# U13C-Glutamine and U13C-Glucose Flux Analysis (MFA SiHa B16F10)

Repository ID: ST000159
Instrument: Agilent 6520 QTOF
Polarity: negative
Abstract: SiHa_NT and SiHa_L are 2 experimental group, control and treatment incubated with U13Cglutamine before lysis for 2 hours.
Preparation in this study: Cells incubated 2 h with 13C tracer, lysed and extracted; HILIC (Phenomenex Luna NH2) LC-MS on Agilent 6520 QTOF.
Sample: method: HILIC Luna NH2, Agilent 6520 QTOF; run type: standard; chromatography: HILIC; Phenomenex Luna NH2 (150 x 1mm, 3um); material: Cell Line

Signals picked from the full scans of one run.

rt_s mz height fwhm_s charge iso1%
1600 371.875 3.3e3 8 - -
1602 234.927 5.0e3 8 - -
1602 497.320 2.9e3 8 - -
1606 233.928 6.9e3 8 - -
1606 258.926 3.8e3 8 - -
1609 966.004 2.9e5 5 1 20
1609 119.036 2.9e4 3 - -
1609 955.977 1.8e4 4 1 8
1609 806.989 6.6e3 9 - -
1609 1040.045 6.0e3 4 1 27
1609 956.977 3.9e3 7 1 69
1609 705.995 3.3e3 4 - -
1609 982.997 3.1e3 5 - -
1609 999.922 2.7e3 15 - -
1611 310.903 1.3e4 25 - -
1611 372.866 2.7e3 6 - -
1612 292.893 2.9e4 20 - -
1613 154.948 8.1e3 48 - -
1613 274.882 4.7e3 12 1 23
1615 364.895 3.9e3 18 1 24
1615 214.915 3.0e3 41 - -
1615 398.866 2.9e3 13 - -
1616 474.849 1.0e4 17 - -
1616 352.860 8.2e3 20 - -
1616 234.923 6.1e3 40 - -
1617 414.873 3.8e3 31 - -
1617 372.870 2.7e3 7 - -
1618 233.925 7.1e3 18 - -
1618 534.814 5.6e3 34 1 38
1619 474.842 8.9e3 18 1 39
1619 395.870 3.4e3 39 - -
1620 364.887 4.1e3 8 - -
1620 456.831 3.4e3 6 1 43
1621 396.868 1.3e4 21 - -
1621 337.899 5.3e3 53 - -
1622 412.823 4.3e3 5 - -
1624 325.030 3.4e3 6 - -
1626 274.880 3.4e3 12 - -
1626 456.835 3.0e3 21 - -
1628 274.882 2.6e3 30 - -
1629 289.057 7.0e3 19 - -
1629 288.910 5.1e3 50 1 15
1630 292.892 1.3e4 30 - -
1630 257.084 1.1e4 17 1 20
1630 335.062 6.6e3 17 - -
1630 364.889 3.3e3 20 1 21
1633 412.823 3.0e3 6 - -
1636 955.970 3.6e3 29 - -
1636 210.933 3.2e3 72 - -
1636 271.086 3.1e3 119 - -
1637 233.925 4.2e3 25 - -
1639 258.921 5.7e3 50 1 24
1640 396.865 1.2e4 33 1 33
1640 335.904 5.7e3 44 - -
1641 966.012 4.3e4 8 1 23
1641 336.900 2.2e4 24 - -
1641 208.935 7.1e3 41 - -
1643 338.898 3.8e3 65 - -
1646 208.934 6.9e3 15 - -
1648 414.874 2.8e3 24 - -
1650 519.106 3.0e3 25 1 32
1654 267.146 7.2e3 18 - -
1656 517.092 4.1e3 22 - -
1656 325.181 3.3e3 14 - -
1657 257.072 2.8e3 22 - -
1661 208.937 6.2e3 32 - -
1664 497.312 3.5e3 11 - -
1665 405.158 5.9e3 17 1 33
1665 288.910 2.6e3 12 - -
1666 441.134 2.4e4 18 1 33
1667 451.163 1.8e4 17 1 34
1667 337.903 3.3e3 15 - -
1667 271.088 3.0e3 10 - -
1669 339.193 3.7e3 17 - -
1670 480.307 3.1e3 29 1 41
1672 247.043 3.2e3 52 - -
1672 309.176 3.0e3 25 - -
1673 377.273 2.8e3 13 - -
1674 230.987 4.3e3 19 - -
1674 894.946 3.5e3 13 1 28
1674 307.182 2.7e3 13 - -
1675 497.318 3.5e3 13 - -
1676 480.313 2.7e3 9 - -
1677 232.927 9.6e3 24 1 16
1679 286.916 3.8e3 23 - -
1682 966.007 5.8e4 94 1 22
1682 805.991 5.2e3 94 1 19
1683 480.306 2.7e3 18 - -
1684 544.971 9.0e3 37 1 14
1684 480.974 5.8e3 35 - -
1684 309.182 3.7e3 15 - -
1686 295.162 2.3e4 42 1 16
1686 344.984 4.1e3 45 - -
1689 517.096 4.8e3 61 - -
1691 594.969 7.1e3 35 - -
1691 530.971 3.6e3 42 - -
1693 644.965 6.0e3 42 - -
1693 307.184 3.5e3 14 - -
1693 744.960 2.6e3 9 1 22
1696 280.986 9.1e3 43 - -
1696 440.121 4.5e3 10 - -
1696 292.894 2.9e3 43 - -
1698 955.979 4.2e3 49 1 29
1699 265.151 2.9e5 61 1 14
1699 368.979 1.4e4 16 1 9
1700 412.970 5.2e3 20 - -
1700 497.315 3.7e3 31 - -
1700 331.249 2.6e3 12 1 22
1701 585.346 4.0e3 20 1 36
1702 439.117 1.8e4 66 1 25
1703 293.182 1.3e4 28 - -
1704 330.982 2.2e4 12 1 9
1704 694.963 5.3e3 40 - -
1705 394.979 1.7e4 12 1 10
1705 895.954 2.5e3 16 1 23
1706 267.150 1.7e4 62 1 15
1706 494.974 1.2e4 40 - -
1706 421.231 2.9e3 27 - -
1707 430.978 1.0e4 39 1 12
1707 247.043 2.7e3 21 - -
1710 353.205 3.8e3 51 - -
1711 175.048 7.1e3 6 - -
1714 380.980 2.2e4 36 1 10
1714 444.977 2.1e4 36 - -
1714 967.019 1.1e4 13 1 21
1715 955.999 4.0e3 6 - -
1716 497.328 3.3e3 8 - -
1719 794.959 3.9e3 28 - -
1719 321.213 3.2e3 26 - -
1719 247.047 2.8e3 10 - -
1720 377.278 2.7e4 16 1 24
1720 230.990 1.3e4 15 - -
1720 309.178 5.4e3 30 - -
1720 367.245 4.7e3 15 1 34
1720 208.936 3.0e3 13 1 14
1722 844.955 1.2e4 29 1 21
1722 344.983 1.2e4 25 - -
1722 744.962 5.7e3 27 - -
1722 337.208 3.6e3 31 - -
1724 339.195 9.7e3 18 1 19
1724 309.176 5.8e3 18 - -
1724 471.298 4.9e3 15 - -
1724 353.202 3.3e3 5 - -
1724 247.043 3.0e3 15 1 19
1724 381.234 3.0e3 5 - -
1725 230.987 1.2e4 5 - -
1726 497.314 3.1e3 15 - -
1726 312.175 2.6e3 16 - -
1727 307.188 5.4e3 20 - -
1727 635.216 4.2e3 18 - -
1727 294.184 2.7e3 66 - -
1729 295.163 5.9e4 9 1 16
1729 232.927 4.7e3 19 - -
1730 293.182 1.5e4 9 - -
1730 175.045 6.4e3 19 1 16
1730 351.222 2.6e3 36 - -
1731 271.088 3.1e3 60 - -
1731 599.235 3.0e3 5 - -
1732 794.955 5.2e3 6 - -
1733 944.946 4.3e3 15 - -
1734 257.075 3.1e3 69 1 17
1734 850.962 2.7e3 6 - -
1735 966.009 5.7e4 6 1 20
1735 895.955 8.2e3 17 - -
1735 440.120 5.3e3 5 - -
1742 265.152 6.0e5 11 1 13
1742 439.119 2.5e4 14 - -
1742 844.958 8.2e3 17 1 20
1742 279.167 7.7e3 10 - -
1742 380.982 2.9e3 20 1 16
1743 471.301 4.1e3 30 - -
1744 339.201 5.7e3 7 - -
1745 441.118 4.6e3 14 - -
1748 805.995 5.0e3 11 - -
1750 251.136 4.4e3 10 - -
1750 321.216 4.0e3 6 - -
1750 271.090 3.3e3 20 - -
1752 351.220 2.7e3 12 - -
1754 321.212 4.5e3 19 1 21
1754 307.196 3.9e3 8 - -
1754 1040.958 3.1e3 28 - -
1754 351.226 2.7e3 25 - -
1756 311.173 2.2e4 23 1 23
1757 230.990 3.0e4 26 1 7
1757 325.189 2.6e4 14 - -
1757 294.987 5.3e3 24 - -
1757 497.318 3.2e3 24 - -
1757 247.044 3.1e3 11 - -
1758 895.949 1.2e4 7 - -
1758 294.983 4.9e3 7 - -
1758 312.173 4.8e3 12 - -
1758 497.311 3.0e3 7 - -
1760 321.216 4.5e3 11 - -
1760 1037.956 4.3e3 28 1 24
1760 340.208 3.3e3 22 - -
1760 257.076 2.9e3 24 - -
1762 297.158 2.1e4 19 - -
1763 130.994 5.4e3 23 - -
1763 335.227 3.4e3 11 - -
1764 248.975 2.0e4 30 - -
